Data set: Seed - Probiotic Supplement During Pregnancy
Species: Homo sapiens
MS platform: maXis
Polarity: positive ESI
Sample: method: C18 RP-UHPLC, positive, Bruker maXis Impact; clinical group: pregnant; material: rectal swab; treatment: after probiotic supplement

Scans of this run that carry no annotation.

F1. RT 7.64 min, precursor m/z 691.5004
peaks <- data.frame(mz = c(691.5002, 689.4456, 395.3662, 365.1373),
  intensity = c(1000, 17, 14, 8))

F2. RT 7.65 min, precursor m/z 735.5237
peaks <- data.frame(mz = c(735.5261, 733.5097, 616.4413, 732.4903, 615.4183, 714.3918),
  intensity = c(1000, 35, 15, 13, 12, 8))

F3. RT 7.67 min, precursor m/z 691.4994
peaks <- data.frame(mz = c(691.4987, 689.4810, 688.4830),
  intensity = c(1000, 17, 9))

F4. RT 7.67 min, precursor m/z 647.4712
peaks <- data.frame(mz = c(647.4725, 337.1083, 645.4473, 645.4069, 527.3873, 644.4393, 645.3164, 133.0867, 239.0902),
  intensity = c(1000, 20, 17, 14, 9, 8, 7, 6, 6))

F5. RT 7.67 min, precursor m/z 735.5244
peaks <- data.frame(mz = c(735.5262, 733.5164, 732.4944, 733.4530, 733.9512),
  intensity = c(1000, 25, 22, 19, 9))

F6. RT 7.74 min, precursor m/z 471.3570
peaks <- data.frame(mz = c(453.3390, 454.3429, 383.3336, 425.3428, 384.3354, 426.3479, 367.3010, 435.3333, 339.2679, 407.3299, 366.2964, 436.3316, 455.3431, 259.2097, 469.3456, 123.1176, 121.1046, 137.1356),
  intensity = c(1000, 424, 382, 285, 124, 112, 102, 90, 71, 59, 51, 51, 47, 46, 43, 36, 35, 32))

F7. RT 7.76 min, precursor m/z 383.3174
peaks <- data.frame(mz = c(383.3155, 381.3332, 129.0497, 111.0403, 145.0432, 176.9715, 112.0406, 363.3193, 347.2902, 127.0294, 381.2803, 365.3084),
  intensity = c(1000, 460, 110, 94, 63, 61, 59, 50, 44, 43, 43, 41))

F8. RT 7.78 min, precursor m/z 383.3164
peaks <- data.frame(mz = c(383.3159, 381.3324, 145.0456, 111.0377, 127.0338, 97.1025, 365.3012, 129.0506, 131.0296, 363.3223),
  intensity = c(1000, 262, 85, 81, 54, 38, 36, 36, 25, 25))

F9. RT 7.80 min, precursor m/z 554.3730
peaks <- data.frame(mz = c(554.3753, 552.3810, 551.3768, 517.3296, 519.3480, 133.0865),
  intensity = c(1000, 59, 56, 39, 37, 25))

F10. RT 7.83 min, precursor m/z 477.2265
peaks <- data.frame(mz = c(477.2273, 475.3153, 153.0963, 139.0810, 474.3978, 474.3382, 247.1779),
  intensity = c(1000, 216, 64, 57, 55, 48, 47))

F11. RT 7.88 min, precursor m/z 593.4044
peaks <- data.frame(mz = c(593.4056, 411.3627, 591.3984, 412.3700, 590.4329, 199.0952, 591.3276, 393.3467),
  intensity = c(1000, 101, 35, 23, 16, 14, 13, 11))

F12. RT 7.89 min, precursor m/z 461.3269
peaks <- data.frame(mz = c(461.3264, 458.3581, 459.3529, 95.0901, 293.1330, 143.0869, 171.0638, 199.1509, 121.0674),
  intensity = c(1000, 103, 64, 37, 20, 20, 19, 19, 19))

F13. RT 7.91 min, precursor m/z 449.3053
peaks <- data.frame(mz = c(449.3039, 362.2617, 447.3045, 347.2391, 410.3465, 201.1659, 109.1018, 95.0856),
  intensity = c(1000, 73, 68, 51, 47, 47, 45, 44))

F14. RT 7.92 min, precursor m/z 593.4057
peaks <- data.frame(mz = c(593.4053, 590.4355, 591.4330, 411.3659, 393.3524, 412.3672, 477.3349, 394.3542, 591.3173, 109.1029, 395.3665, 567.2759, 279.2354, 479.3528),
  intensity = c(1000, 385, 70, 53, 47, 33, 28, 22, 16, 16, 16, 16, 15, 14))

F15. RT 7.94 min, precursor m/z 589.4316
peaks <- data.frame(mz = c(589.4316, 587.3916, 587.3026, 395.2040, 393.3629, 411.3615, 293.1367, 177.1295, 477.3343, 519.2602, 586.2433, 587.2529),
  intensity = c(1000, 44, 40, 38, 35, 29, 28, 26, 25, 23, 21, 19))

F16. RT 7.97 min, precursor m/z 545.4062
peaks <- data.frame(mz = c(545.4052, 543.3751, 543.3110, 85.0658, 203.1044, 476.2328),
  intensity = c(1000, 57, 38, 34, 29, 29))

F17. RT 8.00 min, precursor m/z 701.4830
peaks <- data.frame(mz = c(701.4835, 699.4921, 699.4509, 496.3276, 698.4633),
  intensity = c(1000, 75, 72, 38, 31))

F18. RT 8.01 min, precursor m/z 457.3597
peaks <- data.frame(mz = c(457.3574, 439.3249, 109.1020, 135.1186, 173.1326, 171.1166, 455.3486, 149.0962, 441.3366, 187.1545, 419.3384, 243.2162),
  intensity = c(1000, 83, 52, 49, 46, 45, 44, 36, 35, 30, 29, 28))

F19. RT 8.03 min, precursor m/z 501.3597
peaks <- data.frame(mz = c(501.3587, 499.3488, 498.3525),
  intensity = c(1000, 90, 41))

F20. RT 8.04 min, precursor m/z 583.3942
peaks <- data.frame(mz = c(583.3935, 558.0134, 581.3093, 177.1123, 581.4019, 175.1500, 523.3467, 580.4048, 188.1031, 134.0923),
  intensity = c(1000, 35, 24, 23, 22, 16, 16, 16, 15, 14))

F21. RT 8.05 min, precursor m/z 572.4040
peaks <- data.frame(mz = c(569.4078, 570.4094, 447.2984, 505.3368, 149.1349, 249.1895, 337.1068, 563.3842),
  intensity = c(1000, 403, 61, 55, 52, 50, 50, 50))

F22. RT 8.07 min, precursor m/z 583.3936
peaks <- data.frame(mz = c(583.3951, 581.3594, 558.0212, 558.6850, 559.0154, 523.3486, 365.1333, 475.9920, 580.3881, 559.3610, 437.2675),
  intensity = c(1000, 46, 37, 35, 30, 29, 25, 24, 24, 20, 20))

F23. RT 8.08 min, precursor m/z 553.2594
peaks <- data.frame(mz = c(553.2579, 550.6328, 550.3849, 551.3834, 513.3186, 471.3780, 133.0919, 419.1839, 551.2890, 144.0769, 498.3223),
  intensity = c(1000, 131, 72, 63, 62, 51, 47, 44, 41, 40, 40))

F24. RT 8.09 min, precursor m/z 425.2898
peaks <- data.frame(mz = c(425.2904, 265.2511, 189.0932, 157.1044, 69.0729, 255.0899),
  intensity = c(1000, 43, 40, 39, 36, 33))

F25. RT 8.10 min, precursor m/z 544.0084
peaks <- data.frame(mz = c(544.0070, 541.4120, 541.3740, 542.4158, 541.9926, 215.1287),
  intensity = c(1000, 298, 90, 85, 77, 69))

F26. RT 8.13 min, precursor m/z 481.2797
peaks <- data.frame(mz = c(481.2783, 479.3401, 425.2144, 426.2250, 423.3253, 443.3146),
  intensity = c(1000, 126, 77, 53, 51, 36))

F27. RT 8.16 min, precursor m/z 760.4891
peaks <- data.frame(mz = c(760.4893, 757.5430, 758.5344),
  intensity = c(1000, 34, 29))

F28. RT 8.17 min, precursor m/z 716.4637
peaks <- data.frame(mz = c(716.4637, 714.4067, 713.4681, 177.1148, 714.4626),
  intensity = c(1000, 7, 6, 5, 5))

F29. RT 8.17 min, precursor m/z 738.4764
peaks <- data.frame(mz = c(738.4767, 735.5175, 736.4764, 736.5359, 736.8973, 601.3076, 736.4199),
  intensity = c(1000, 139, 51, 43, 20, 19, 16))

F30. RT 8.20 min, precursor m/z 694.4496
peaks <- data.frame(mz = c(694.4498, 691.5072, 692.4682),
  intensity = c(1000, 14, 8))

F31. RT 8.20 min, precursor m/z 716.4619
peaks <- data.frame(mz = c(716.4597, 672.9465, 133.0874, 672.4343, 713.4537, 227.1289, 393.2211, 673.9462),
  intensity = c(1000, 35, 31, 31, 27, 26, 18, 17))

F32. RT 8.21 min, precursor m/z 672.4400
peaks <- data.frame(mz = c(672.4366, 669.4424),
  intensity = c(1000, 5))

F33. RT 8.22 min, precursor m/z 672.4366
peaks <- data.frame(mz = c(672.4362, 133.0859),
  intensity = c(1000, 7))

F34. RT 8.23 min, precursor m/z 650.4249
peaks <- data.frame(mz = c(650.4235, 647.4735, 337.1037, 281.1387, 648.4747, 133.0883, 338.1096),
  intensity = c(1000, 40, 19, 15, 13, 11, 7))

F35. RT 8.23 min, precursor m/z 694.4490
peaks <- data.frame(mz = c(694.4490, 691.4951, 692.4988, 651.4303, 692.4304, 650.4214, 650.9288, 525.3605),
  intensity = c(1000, 876, 392, 119, 96, 73, 56, 53))

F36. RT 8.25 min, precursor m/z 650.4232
peaks <- data.frame(mz = c(650.4225, 647.4704, 648.4746, 337.1092, 281.1367, 401.3026),
  intensity = c(1000, 122, 50, 36, 5, 5))

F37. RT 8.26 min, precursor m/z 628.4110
peaks <- data.frame(mz = c(628.4100, 177.1167, 625.3255, 625.4023, 625.0387),
  intensity = c(1000, 6, 6, 5, 5))

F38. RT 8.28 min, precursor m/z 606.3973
peaks <- data.frame(mz = c(606.3966, 603.4442, 604.4496, 310.1612, 311.1674, 89.0618),
  intensity = c(1000, 55, 31, 7, 6, 6))

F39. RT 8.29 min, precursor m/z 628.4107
peaks <- data.frame(mz = c(628.4103, 319.2277, 626.4067, 625.3191, 625.0388, 507.3387, 626.3513, 625.4481, 301.2139, 625.4048, 313.2055, 331.2205, 133.0891, 71.0887),
  intensity = c(1000, 32, 27, 25, 19, 19, 18, 15, 15, 15, 14, 12, 12, 11))

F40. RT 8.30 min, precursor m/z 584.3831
peaks <- data.frame(mz = c(584.3834, 581.3806, 558.0175),
  intensity = c(1000, 7, 5))

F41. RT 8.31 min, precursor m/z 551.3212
peaks <- data.frame(mz = c(551.3207, 477.2475, 449.2526, 451.2672, 478.2535, 495.2610, 519.3059, 450.2561, 549.3044, 496.2631, 421.1848, 549.3755, 393.1892, 452.2719, 479.2599, 493.2506, 133.0890, 507.3409),
  intensity = c(1000, 114, 103, 52, 41, 37, 37, 30, 23, 17, 14, 13, 13, 10, 9, 8, 7, 6))

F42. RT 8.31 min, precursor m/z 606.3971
peaks <- data.frame(mz = c(606.3972, 603.4505, 541.2909, 604.4434, 604.4026, 604.8820, 133.0864),
  intensity = c(1000, 82, 55, 50, 41, 35, 34))

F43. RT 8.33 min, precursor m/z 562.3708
peaks <- data.frame(mz = c(562.3706, 559.4156, 559.3594, 207.1392, 560.4274, 177.1134, 251.1279),
  intensity = c(1000, 17, 9, 8, 5, 5, 5))

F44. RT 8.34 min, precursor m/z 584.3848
peaks <- data.frame(mz = c(584.3849, 558.0151, 133.1024, 582.4273, 581.4171, 581.3842),
  intensity = c(1000, 85, 51, 49, 47, 40))

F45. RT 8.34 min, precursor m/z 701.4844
peaks <- data.frame(mz = c(701.4838, 80.9501, 438.2922, 699.4730, 186.1239, 563.3830),
  intensity = c(1000, 32, 28, 24, 23, 22))

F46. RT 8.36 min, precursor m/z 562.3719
peaks <- data.frame(mz = c(559.1320, 562.3694, 560.1332, 207.1366, 559.4023, 515.3118, 560.0695, 560.4141, 208.1399, 209.1508, 249.1470),
  intensity = c(1000, 842, 838, 135, 83, 68, 66, 59, 42, 42, 35))

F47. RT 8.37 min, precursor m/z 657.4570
peaks <- data.frame(mz = c(657.4584, 655.4716, 655.4313, 171.1068),
  intensity = c(1000, 25, 22, 17))

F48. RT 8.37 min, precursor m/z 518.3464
peaks <- data.frame(mz = c(518.3438, 515.3847, 477.3343, 515.3444, 89.0615, 177.1115, 516.3976, 124.0825, 515.8443, 479.3449, 163.0396, 475.3117),
  intensity = c(1000, 14, 13, 11, 10, 7, 7, 7, 6, 6, 6, 5))

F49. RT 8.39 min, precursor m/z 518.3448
peaks <- data.frame(mz = c(518.3441, 515.3959, 209.0767, 477.3337, 177.1144, 515.4503, 313.2798, 475.3013),
  intensity = c(1000, 12, 10, 8, 8, 8, 7, 7))

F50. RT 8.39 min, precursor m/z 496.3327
peaks <- data.frame(mz = c(496.3306, 89.0612, 493.3215, 477.3463, 227.1276),
  intensity = c(1000, 30, 25, 23, 13))

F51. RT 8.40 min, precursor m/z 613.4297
peaks <- data.frame(mz = c(613.4319, 611.4055, 610.3495, 611.9147, 611.3433, 317.1752, 327.2329, 328.2240),
  intensity = c(1000, 223, 155, 104, 90, 89, 35, 24))

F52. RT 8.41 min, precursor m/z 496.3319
peaks <- data.frame(mz = c(496.3305, 494.3397, 493.3269, 109.1012, 493.8227),
  intensity = c(1000, 49, 36, 18, 14))

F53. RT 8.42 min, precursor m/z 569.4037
peaks <- data.frame(mz = c(569.4045, 567.3556),
  intensity = c(1000, 34))

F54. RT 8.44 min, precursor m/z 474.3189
peaks <- data.frame(mz = c(474.3165, 191.1800, 203.1805, 471.3497, 217.1970, 251.0491, 163.1487),
  intensity = c(1000, 125, 86, 72, 70, 57, 46))

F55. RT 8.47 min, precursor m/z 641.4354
peaks <- data.frame(mz = c(641.4365, 305.1638, 639.3190, 545.3486, 639.4536, 638.4322, 638.5074, 639.3645),
  intensity = c(1000, 36, 22, 18, 17, 12, 11, 11))

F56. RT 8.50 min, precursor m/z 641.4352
peaks <- data.frame(mz = c(641.4359, 305.1591, 639.4451, 639.3252, 638.4700, 184.8860, 638.5229),
  intensity = c(1000, 17, 16, 15, 13, 8, 8))

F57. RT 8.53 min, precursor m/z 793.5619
peaks <- data.frame(mz = c(793.5649, 337.1066, 790.5214, 791.5584),
  intensity = c(1000, 87, 67, 60))

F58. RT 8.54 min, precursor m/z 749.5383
peaks <- data.frame(mz = c(749.5386, 747.5234, 747.4996, 746.5408),
  intensity = c(1000, 34, 32, 14))

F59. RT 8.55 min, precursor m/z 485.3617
peaks <- data.frame(mz = c(485.3603, 483.3649, 184.8892),
  intensity = c(1000, 43, 36))

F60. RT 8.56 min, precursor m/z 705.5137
peaks <- data.frame(mz = c(705.5133, 703.4961, 542.4401, 703.4472, 702.5236, 685.7678, 176.0910, 365.1400),
  intensity = c(1000, 40, 27, 22, 21, 16, 13, 13))

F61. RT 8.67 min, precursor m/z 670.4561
peaks <- data.frame(mz = c(670.4570, 667.5130, 667.4139, 668.5161, 668.9294, 337.1085, 311.2926),
  intensity = c(1000, 51, 32, 20, 17, 16, 16))

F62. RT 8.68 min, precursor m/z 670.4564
peaks <- data.frame(mz = c(670.4556, 667.5136, 667.4348, 668.5145, 609.3334, 667.3862),
  intensity = c(1000, 33, 26, 14, 10, 9))

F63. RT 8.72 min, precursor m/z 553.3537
peaks <- data.frame(mz = c(553.3522, 517.3264, 551.6307, 550.6345, 477.2500, 518.3317, 519.3398, 551.3883, 217.1062, 89.0611),
  intensity = c(1000, 423, 206, 173, 162, 140, 111, 98, 73, 72))

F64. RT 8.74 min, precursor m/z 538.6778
peaks <- data.frame(mz = c(538.6763, 139.0352, 535.3738, 347.1641),
  intensity = c(1000, 77, 76, 70))

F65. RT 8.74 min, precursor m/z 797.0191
peaks <- data.frame(mz = c(797.0198, 794.5378, 795.4431, 337.1033, 793.5910),
  intensity = c(1000, 39, 27, 26, 25))

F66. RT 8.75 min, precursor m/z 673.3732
peaks <- data.frame(mz = c(670.4573, 670.9592, 671.4606, 673.3726, 407.2100),
  intensity = c(1000, 723, 338, 162, 45))

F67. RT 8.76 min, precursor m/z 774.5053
peaks <- data.frame(mz = c(774.5041, 337.1035, 459.3231, 460.3272, 772.5372, 771.5812, 166.0915, 771.9791),
  intensity = c(1000, 38, 27, 24, 18, 14, 13, 12))

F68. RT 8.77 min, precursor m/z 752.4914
peaks <- data.frame(mz = c(752.4908, 670.9680, 155.1032),
  intensity = c(1000, 5, 5))

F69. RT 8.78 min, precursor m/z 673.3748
peaks <- data.frame(mz = c(670.4580, 670.9580, 671.4587, 673.3685, 407.2077, 670.3904, 408.2069, 669.9488, 617.3029),
  intensity = c(1000, 750, 343, 180, 63, 44, 34, 27, 20))

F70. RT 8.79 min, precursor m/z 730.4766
peaks <- data.frame(mz = c(730.4775, 727.5410, 177.1123, 507.3462, 728.4489),
  intensity = c(1000, 7, 6, 5, 5))

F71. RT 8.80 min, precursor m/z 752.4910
peaks <- data.frame(mz = c(752.4919, 749.5312, 750.5226, 337.1053, 184.8935),
  intensity = c(1000, 44, 19, 18, 18))

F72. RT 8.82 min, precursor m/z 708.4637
peaks <- data.frame(mz = c(708.4641, 706.4795, 706.1458, 706.8165, 144.0772, 705.4511, 365.1409),
  intensity = c(1000, 61, 48, 41, 9, 7, 6))

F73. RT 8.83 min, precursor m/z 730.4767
peaks <- data.frame(mz = c(730.4762, 387.2481, 686.9557, 706.1423, 423.3568),
  intensity = c(1000, 69, 69, 52, 49))

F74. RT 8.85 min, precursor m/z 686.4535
peaks <- data.frame(mz = c(686.4529, 479.2586, 683.4778, 684.4803, 177.1163),
  intensity = c(1000, 10, 7, 7, 6))
